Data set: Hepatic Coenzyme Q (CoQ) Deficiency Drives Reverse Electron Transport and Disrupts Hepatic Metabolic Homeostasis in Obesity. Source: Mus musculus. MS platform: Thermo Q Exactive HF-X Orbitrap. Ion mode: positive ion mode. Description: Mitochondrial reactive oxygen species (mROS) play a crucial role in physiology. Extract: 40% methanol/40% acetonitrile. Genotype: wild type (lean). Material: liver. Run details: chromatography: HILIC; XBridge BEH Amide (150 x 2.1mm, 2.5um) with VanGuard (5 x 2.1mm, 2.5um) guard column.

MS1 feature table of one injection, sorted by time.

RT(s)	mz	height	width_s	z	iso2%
158	231.875	2.8e4	12	-	-
158	117.114	2.5e4	8	-	-
158	138.907	2.4e4	20	-	-
158	254.118	2.2e4	5	-	-
158	263.139	1.8e4	8	-	-
159	166.072	2.0e5	6	-	-
159	316.212	1.8e5	14	1	-
159	192.845	1.0e5	20	-	-
159	197.961	6.2e4	25	-	-
159	304.212	6.1e4	7	-	-
159	192.050	5.7e4	8	-	-
159	577.281	4.0e4	8	1	-
159	112.051	3.9e4	7	-	-
159	206.066	2.4e4	15	-	-
159	258.170	2.4e4	7	-	-
159	198.862	1.9e4	13	-	-
160	173.916	1.7e5	17	-	-
160	175.913	1.3e5	18	-	-
160	136.048	8.4e4	5	-	-
160	115.064	3.6e4	5	-	-
160	97.077	3.4e4	146	-	-
160	134.887	3.1e4	17	-	-
160	613.283	2.6e4	10	-	-
160	104.071	2.3e4	17	-	-
160	102.034	2.2e4	50	-	-
160	184.064	2.1e4	5	-	-
162	377.146	6.7e4	6	-	-
162	138.043	3.1e4	7	-	-
162	159.028	2.4e4	6	-	-
162	268.881	2.4e4	10	-	-
162	214.943	2.0e4	14	-	-
162	200.008	1.9e4	7	-	-
162	156.084	1.8e4	7	-	-
163	168.961	1.6e5	10	-	-
163	130.086	1.2e5	21	-	-
163	174.995	1.2e5	10	-	-
163	132.984	1.1e5	10	-	-
163	170.958	9.8e4	10	-	-
163	713.067	8.4e4	7	-	-
163	711.070	7.8e4	7	-	-
